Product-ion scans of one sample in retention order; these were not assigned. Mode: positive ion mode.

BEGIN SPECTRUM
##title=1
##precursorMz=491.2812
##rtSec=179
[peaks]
70.0127 [289], 86.0477 [197], 110.0285 [374], 120.0401 [314], 136.0387 [812], 137.0224 [216],
147.0078 [958], 163.0062 [231], 169.1004 [279], 181.0688 [151], 195.0588 [174], 197.1002 [237],
213.0648 [384], 233.1046 [891], 233.1414 [162], 257.1080 [231], 261.1024 [297], 293.1346 [827],
294.1387 [202], 295.1477 [289], 299.1222 [313], 311.1489 [479], 329.1592 [999], 330.1608 [232],
392.2068 [589], 488.1844 [515], 489.2057 [557], 491.2794 [314]
END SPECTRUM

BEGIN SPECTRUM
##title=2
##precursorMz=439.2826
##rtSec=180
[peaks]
70.0124 [236], 80.9846 [180], 86.0479 [284], 98.0147 [94], 110.0260 [99], 116.0289 [131],
120.0405 [264], 126.0156 [90], 126.0881 [110], 136.0379 [184], 137.0220 [112], 155.1202 [132],
163.0047 [158], 167.1214 [118], 183.1188 [686], 184.1207 [90], 211.1176 [672], 212.1224 [121],
229.1305 [999], 230.1323 [105], 258.0894 [93], 326.1919 [443], 327.1963 [91], 420.1441 [102],
422.1554 [113], 436.1718 [167], 437.1309 [103], 437.1976 [385]
END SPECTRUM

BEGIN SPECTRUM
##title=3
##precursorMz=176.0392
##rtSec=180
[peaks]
88.9906 [185], 93.0114 [237], 95.0023 [186], 103.0090 [260], 108.0006 [227], 117.0157 [401],
118.0255 [204], 120.0402 [230], 121.0348 [217], 130.0265 [854], 131.0317 [440], 132.0056 [297],
132.0402 [242], 133.0137 [719], 134.0221 [579], 135.0550 [214], 136.0606 [485], 145.0413 [188],
146.0231 [347], 146.0590 [299], 147.0313 [239], 148.0397 [936], 150.0199 [474], 158.0283 [220],
160.0406 [290], 160.0708 [244], 174.0605 [999], 176.0394 [805]
END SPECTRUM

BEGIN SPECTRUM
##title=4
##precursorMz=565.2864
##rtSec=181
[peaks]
86.0481 [52], 110.0283 [873], 111.0303 [48], 155.0577 [390], 156.0426 [749], 157.0459 [56],
159.0578 [999], 160.0607 [90], 170.0279 [49], 181.1393 [41], 187.0562 [62], 197.1001 [108],
198.0970 [44], 279.1052 [58], 296.1330 [76], 324.1286 [83], 325.1160 [71], 341.1582 [50],
342.1421 [88], 520.2617 [146], 521.2689 [46], 548.2576 [75], 562.2241 [64], 562.3009 [40],
563.2448 [81], 563.3035 [55], 563.3473 [43], 565.2878 [322]
END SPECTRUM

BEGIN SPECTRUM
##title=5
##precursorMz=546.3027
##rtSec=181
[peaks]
84.0313 [27], 86.0484 [24], 110.0285 [23], 120.0398 [21], 136.0377 [18], 137.0213 [13],
147.0081 [26], 163.0059 [20], 177.0224 [17], 187.0482 [12], 194.0877 [13], 195.0585 [120],
196.0635 [14], 211.1194 [13], 253.1349 [12], 263.1194 [17], 277.1070 [11], 295.1507 [22],
313.1628 [53], 314.1637 [15], 366.2309 [275], 367.2341 [79], 368.2353 [15], 384.2425 [224],
385.2438 [61], 543.2365 [34], 544.2224 [60], 546.3036 [999]
END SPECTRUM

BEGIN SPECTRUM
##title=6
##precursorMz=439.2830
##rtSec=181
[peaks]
70.0125 [195], 80.9841 [90], 86.0487 [178], 98.0153 [66], 98.0503 [54], 110.0267 [74],
116.0292 [169], 120.0406 [119], 126.0864 [78], 136.0376 [73], 138.0178 [57], 152.0709 [52],
163.0053 [55], 164.0372 [56], 183.1192 [999], 184.1230 [111], 195.0588 [89], 211.1175 [733],
212.1194 [59], 229.1299 [579], 230.1335 [81], 248.1265 [54], 324.2152 [74], 326.1920 [239],
422.1513 [75], 436.1689 [89], 437.1714 [227], 437.1995 [209]
END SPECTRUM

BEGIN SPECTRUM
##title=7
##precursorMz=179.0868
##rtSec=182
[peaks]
91.0080 [254], 103.0100 [171], 105.0246 [156], 110.0165 [160], 118.0221 [152], 121.0346 [851],
122.0197 [180], 122.0422 [348], 132.0058 [173], 133.0346 [179], 134.0200 [246], 135.0536 [571],
136.0620 [999], 137.0666 [196], 145.0393 [161], 146.0017 [159], 146.0484 [182], 149.0475 [163],
150.0214 [187], 150.0560 [184], 150.0775 [182], 160.0407 [246], 161.0744 [147], 162.0572 [234],
164.0734 [178], 165.0815 [132], 177.0728 [152], 179.0888 [297]
END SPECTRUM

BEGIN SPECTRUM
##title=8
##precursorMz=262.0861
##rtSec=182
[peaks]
91.0058 [292], 98.9301 [336], 108.0001 [316], 121.0333 [327], 134.0219 [401], 136.0379 [316],
146.0251 [357], 148.0398 [332], 152.0366 [345], 160.0439 [352], 164.0370 [278], 164.0732 [386],
173.0531 [391], 174.0579 [639], 176.0408 [276], 190.0600 [340], 190.0946 [299], 200.0426 [331],
202.0590 [451], 204.0749 [294], 216.0748 [435], 217.0743 [285], 218.0915 [514], 244.0750 [575],
260.0702 [417], 260.1094 [999], 260.1423 [507], 262.0875 [450]
END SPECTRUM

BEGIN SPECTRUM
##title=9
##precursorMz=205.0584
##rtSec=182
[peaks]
80.9834 [85], 91.0066 [90], 115.0125 [347], 116.0205 [238], 117.0277 [382], 122.0192 [106],
123.0043 [81], 131.0437 [82], 138.0163 [99], 141.0331 [244], 144.0206 [435], 145.0283 [478],
146.0287 [111], 147.0080 [164], 147.0299 [117], 159.0205 [120], 159.0538 [134], 160.0417 [164],
161.0305 [95], 161.0478 [120], 162.0341 [338], 163.0404 [405], 176.0382 [82], 178.0553 [827],
179.0580 [97], 187.0508 [191], 190.0332 [218], 205.0591 [999]
END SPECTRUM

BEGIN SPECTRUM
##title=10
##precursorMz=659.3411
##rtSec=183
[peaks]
70.0116 [53], 120.0399 [139], 141.0654 [190], 156.0429 [38], 163.0058 [42], 169.0644 [285],
199.0791 [158], 200.0825 [40], 217.1071 [77], 227.0780 [413], 228.0802 [41], 229.0930 [99],
245.1026 [73], 247.1074 [78], 298.1371 [63], 316.1498 [100], 326.1557 [44], 344.1681 [999],
345.1722 [131], 374.1580 [45], 413.2087 [43], 491.2461 [129], 588.3011 [43], 656.2802 [85],
656.3333 [56], 657.2614 [84], 657.3093 [95], 659.3408 [284]
END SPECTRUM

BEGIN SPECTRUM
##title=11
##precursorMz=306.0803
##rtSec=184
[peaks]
95.9984 [241], 120.0412 [98], 136.0396 [94], 148.0393 [93], 160.0411 [139], 162.0207 [110],
176.0413 [84], 178.0546 [77], 188.0425 [109], 188.0656 [83], 190.0582 [150], 204.0392 [90],
204.0761 [78], 214.0589 [74], 214.0916 [81], 216.0367 [74], 216.0724 [78], 233.0441 [999],
234.0489 [276], 260.0698 [108], 260.1061 [82], 261.0764 [76], 261.1726 [85], 286.1251 [85],
288.1013 [72], 304.0982 [152], 304.1345 [252], 304.1725 [134]
END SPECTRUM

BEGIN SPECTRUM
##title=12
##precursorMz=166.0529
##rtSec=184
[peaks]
94.0187 [32], 103.0063 [22], 104.0049 [82], 105.0133 [79], 108.0018 [48], 109.0091 [265],
110.0146 [21], 120.0041 [54], 120.0396 [20], 122.0195 [61], 123.0048 [28], 123.0240 [26],
124.0355 [229], 133.0135 [523], 134.0179 [56], 140.0328 [56], 148.0400 [999], 149.0435 [85],
151.0282 [98], 152.0606 [40], 166.0530 [260]
END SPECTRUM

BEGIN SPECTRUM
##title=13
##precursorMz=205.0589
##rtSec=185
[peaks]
80.9846 [370], 105.0251 [324], 108.9852 [520], 115.0112 [311], 117.0272 [357], 118.0224 [321],
120.0376 [314], 123.0150 [599], 130.0269 [479], 133.0138 [625], 133.0360 [295], 134.0208 [411],
136.0361 [312], 145.0348 [335], 146.0255 [449], 147.0552 [287], 148.0393 [999], 157.0438 [317],
158.0263 [652], 159.0549 [305], 160.0419 [852], 161.0340 [686], 162.0561 [570], 163.0399 [405],
176.0408 [374], 178.0561 [913], 188.0764 [377], 205.0594 [870]
END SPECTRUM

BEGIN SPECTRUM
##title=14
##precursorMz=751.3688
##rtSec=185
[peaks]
70.0133 [98], 136.0371 [146], 163.0054 [119], 166.0534 [230], 169.1011 [189], 197.0996 [243],
209.0657 [112], 211.1168 [104], 233.1043 [322], 261.1023 [602], 262.1057 [111], 263.1184 [777],
264.1216 [131], 326.1549 [574], 342.1675 [99], 360.1798 [302], 374.1593 [143], 392.1742 [138],
461.2322 [188], 489.2299 [999], 490.2338 [246], 588.3052 [132], 748.2745 [127], 748.3234 [201],
748.3613 [179], 749.3288 [211], 749.3739 [175], 751.3691 [912]
END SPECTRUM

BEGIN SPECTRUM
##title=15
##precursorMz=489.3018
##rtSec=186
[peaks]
70.0135 [142], 80.9836 [83], 84.0319 [116], 86.0476 [249], 98.0509 [104], 110.0278 [117],
120.0394 [249], 137.0225 [108], 141.0273 [105], 152.0721 [631], 153.0738 [97], 163.0045 [136],
180.0712 [406], 181.0724 [118], 183.1180 [115], 189.0247 [80], 195.0593 [132], 209.1014 [172],
227.1157 [121], 231.1254 [117], 233.1396 [88], 235.1206 [90], 243.1103 [93], 298.0930 [83],
390.2326 [108], 486.1987 [145], 487.2162 [267], 489.3033 [999]
END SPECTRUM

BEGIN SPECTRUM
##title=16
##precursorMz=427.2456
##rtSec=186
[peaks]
80.9845 [104], 83.9954 [97], 86.0480 [999], 120.0405 [152], 137.0213 [93], 154.0881 [109],
157.1004 [368], 163.0060 [98], 183.1183 [191], 185.0980 [394], 195.0590 [205], 197.1004 [555],
199.1525 [124], 203.1119 [201], 214.0484 [96], 216.0960 [141], 225.0987 [99], 231.0874 [124],
235.1202 [119], 267.1290 [227], 281.1319 [138], 313.1374 [221], 328.2090 [137], 410.1554 [97],
424.1684 [124], 424.1986 [112], 425.1715 [312], 425.1958 [294]
END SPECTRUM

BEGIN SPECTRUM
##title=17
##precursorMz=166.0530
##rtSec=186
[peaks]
81.0062 [40], 91.0079 [40], 94.0195 [47], 103.0083 [36], 104.0041 [80], 105.0112 [49],
107.0288 [41], 109.0093 [297], 110.0156 [132], 120.0023 [35], 120.0397 [82], 121.0362 [44],
122.0203 [90], 122.0393 [41], 124.0371 [133], 125.0381 [35], 130.0250 [41], 133.0136 [406],
134.0185 [83], 137.0329 [85], 138.0181 [43], 146.0228 [52], 147.0319 [161], 148.0395 [999],
149.0431 [63], 151.0293 [53], 164.0762 [58], 166.0534 [256]
END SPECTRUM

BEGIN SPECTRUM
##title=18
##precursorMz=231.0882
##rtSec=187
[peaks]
111.0119 [21], 121.0352 [324], 122.0387 [26], 123.0037 [21], 137.0219 [22], 146.0234 [22],
160.0408 [28], 163.0056 [29], 172.0424 [25], 176.0378 [20], 186.0615 [37], 187.0594 [21],
188.0408 [22], 188.0777 [22], 199.0584 [160], 200.0570 [23], 201.0388 [21], 202.0592 [23],
214.0581 [23], 215.0553 [999], 216.0623 [402], 217.0657 [41], 229.0758 [26], 231.0890 [454]
END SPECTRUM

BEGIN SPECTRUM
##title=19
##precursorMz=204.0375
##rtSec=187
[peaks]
103.0112 [175], 115.0125 [171], 118.0237 [862], 119.0288 [170], 120.0399 [175], 122.0190 [146],
130.0260 [390], 132.0415 [206], 133.0142 [501], 134.0211 [160], 145.0319 [135], 146.0242 [196],
147.0303 [235], 148.0400 [999], 149.0449 [134], 158.0265 [646], 159.0337 [259], 159.0544 [162],
160.0410 [247], 162.0349 [140], 162.0575 [136], 175.0313 [166], 176.0394 [494], 178.0552 [408],
186.0267 [175], 202.0599 [229], 202.0972 [126], 204.0383 [816]
END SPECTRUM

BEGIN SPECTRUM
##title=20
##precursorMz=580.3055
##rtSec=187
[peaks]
86.0481 [158], 110.0283 [89], 120.0393 [98], 136.0383 [68], 156.0438 [62], 159.0568 [67],
163.0062 [122], 170.0602 [144], 183.0826 [484], 184.0820 [71], 197.1000 [999], 198.1037 [153],
211.0818 [227], 225.0982 [592], 226.0986 [79], 228.1111 [359], 231.0883 [90], 296.1779 [94],
339.1520 [185], 340.1463 [63], 407.2198 [461], 408.2208 [104], 452.2433 [546], 453.2445 [183],
563.2790 [91], 577.2580 [155], 578.2168 [232], 578.2852 [162]
END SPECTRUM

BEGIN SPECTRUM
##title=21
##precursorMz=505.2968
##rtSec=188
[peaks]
70.0123 [101], 80.9838 [48], 82.9994 [46], 86.0478 [36], 95.9979 [33], 120.0400 [36],
141.0291 [57], 152.0719 [555], 153.0752 [59], 155.0469 [83], 180.0711 [442], 181.0750 [62],
183.1189 [87], 209.1024 [81], 211.1177 [59], 240.1474 [68], 285.1728 [32], 293.1658 [25],
328.2077 [57], 360.2162 [35], 406.2245 [129], 407.2286 [33], 410.2542 [25], 502.1878 [35],
502.2123 [34], 503.2150 [42], 503.2801 [24], 505.2975 [999]
END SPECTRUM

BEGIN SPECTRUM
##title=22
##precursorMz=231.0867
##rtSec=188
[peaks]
121.0358 [308], 146.0236 [78], 159.0572 [94], 160.0424 [115], 161.0259 [93], 162.0213 [122],
167.0519 [122], 171.0465 [133], 172.0428 [95], 173.0466 [80], 174.0366 [115], 185.0714 [78],
186.0620 [79], 187.0667 [126], 188.0743 [89], 189.0617 [177], 190.0318 [109], 195.0512 [89],
198.0420 [85], 199.0579 [213], 201.0272 [208], 213.0683 [91], 214.0587 [98], 215.0549 [999],
216.0607 [564], 229.0740 [78], 229.1105 [82], 231.0831 [926]
END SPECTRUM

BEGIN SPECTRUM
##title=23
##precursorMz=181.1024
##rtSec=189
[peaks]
94.0191 [22], 95.0142 [110], 109.0321 [132], 110.0409 [27], 111.0488 [147], 121.0350 [27],
123.0198 [37], 125.0294 [44], 137.0333 [49], 138.0409 [999], 139.0485 [498], 140.0500 [35],
141.0206 [28], 181.1034 [132]
END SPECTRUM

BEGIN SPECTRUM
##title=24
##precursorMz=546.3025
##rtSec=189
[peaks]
86.0477 [139], 110.0267 [168], 120.0397 [151], 128.1039 [94], 136.0381 [150], 142.0496 [84],
147.0060 [98], 156.0426 [72], 163.0065 [177], 166.0559 [71], 177.0244 [149], 183.1192 [80],
184.0766 [83], 191.0503 [65], 195.0549 [89], 223.0941 [104], 261.1408 [93], 275.0698 [65],
313.1630 [238], 366.2301 [220], 384.2418 [363], 386.2530 [72], 526.1865 [69], 530.1978 [76],
543.1742 [149], 543.2501 [185], 544.2249 [369], 546.3023 [999]
END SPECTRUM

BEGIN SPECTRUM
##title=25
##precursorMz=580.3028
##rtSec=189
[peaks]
86.0477 [220], 110.0283 [283], 120.0400 [122], 136.0370 [94], 155.0845 [81], 156.0409 [82],
159.0554 [118], 163.0049 [126], 170.0601 [201], 177.0245 [92], 183.0832 [379], 195.0583 [79],
195.1579 [196], 197.1003 [999], 198.1030 [105], 211.0809 [130], 225.0983 [477], 228.1103 [225],
239.1508 [101], 296.1804 [78], 339.1512 [91], 407.2196 [490], 408.2199 [92], 452.2438 [468],
453.2412 [117], 563.2806 [115], 577.2646 [174], 578.2543 [347]
END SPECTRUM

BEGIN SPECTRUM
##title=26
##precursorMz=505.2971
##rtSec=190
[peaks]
70.0125 [92], 80.9842 [34], 86.0478 [31], 95.9975 [25], 120.0395 [34], 141.0291 [69],
152.0719 [537], 153.0760 [49], 155.0465 [38], 161.0264 [31], 180.0707 [349], 181.0724 [34],
183.1196 [85], 209.1014 [97], 211.1163 [50], 231.1462 [24], 247.1202 [24], 267.1105 [24],
328.2075 [34], 360.2164 [36], 395.1803 [76], 406.2245 [142], 407.2268 [28], 502.1904 [41],
503.2017 [34], 503.2159 [35], 503.2838 [25], 505.2974 [999]
END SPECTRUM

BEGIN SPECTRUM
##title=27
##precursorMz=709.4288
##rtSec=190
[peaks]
70.0129 [86], 86.0485 [127], 110.0269 [85], 136.0373 [80], 156.0429 [60], 163.0059 [91],
183.1192 [554], 184.0787 [384], 211.1176 [999], 212.1225 [98], 241.1060 [167], 269.1045 [215],
309.1397 [93], 310.1967 [322], 311.2003 [69], 343.1848 [147], 367.2220 [219], 368.1803 [266],
400.2111 [91], 481.2674 [86], 499.2867 [115], 550.3336 [186], 578.3292 [179], 706.2573 [147],
706.3405 [184], 707.2979 [169], 707.3546 [200], 709.4278 [593]
END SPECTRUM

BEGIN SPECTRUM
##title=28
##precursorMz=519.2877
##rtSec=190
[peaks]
86.0479 [106], 101.0264 [74], 110.0274 [148], 120.0398 [999], 121.0436 [101], 136.0387 [42],
150.0567 [51], 152.0720 [77], 156.0436 [47], 163.0054 [76], 165.0689 [195], 180.0707 [89],
195.0583 [47], 197.0999 [87], 214.1308 [37], 227.0899 [78], 233.1407 [77], 235.1232 [36],
242.1256 [38], 261.1027 [265], 262.1027 [58], 276.1150 [194], 277.1121 [51], 278.1298 [74],
407.2178 [78], 408.2143 [42], 516.2052 [99], 517.2250 [154]
END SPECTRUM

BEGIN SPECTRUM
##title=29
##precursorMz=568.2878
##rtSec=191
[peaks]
70.0125 [88], 86.0483 [128], 110.0279 [205], 120.0389 [102], 136.0389 [100], 152.0720 [541],
156.0425 [121], 159.0587 [127], 180.0707 [293], 181.0725 [64], 183.1189 [110], 197.1014 [50],
211.1171 [68], 216.0966 [145], 227.0865 [50], 231.0871 [89], 259.0849 [145], 261.0987 [56],
328.2091 [88], 392.2070 [55], 410.1942 [58], 456.2050 [216], 457.2082 [77], 565.2261 [131],
565.2830 [143], 566.2627 [309], 566.3691 [52], 568.2879 [999]
END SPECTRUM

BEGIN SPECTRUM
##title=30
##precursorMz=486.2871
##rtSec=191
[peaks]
83.9937 [160], 84.0319 [214], 86.0480 [999], 95.9992 [181], 101.0260 [176], 110.0274 [263],
120.0403 [282], 128.1041 [504], 131.0791 [209], 132.0633 [214], 136.0374 [187], 152.0697 [345],
156.0433 [175], 180.0725 [258], 182.0891 [173], 183.1184 [215], 195.0590 [214], 197.1011 [240],
225.0992 [160], 227.1134 [398], 230.1132 [241], 233.1403 [148], 242.1279 [796], 243.1111 [541],
304.1517 [151], 483.2091 [275], 484.1862 [530], 484.2292 [631]
END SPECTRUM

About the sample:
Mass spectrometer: impact HD
Sample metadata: run type: medium control; extract: 50% methanol in water; time: day 4; material: ground coffee culture extract
Data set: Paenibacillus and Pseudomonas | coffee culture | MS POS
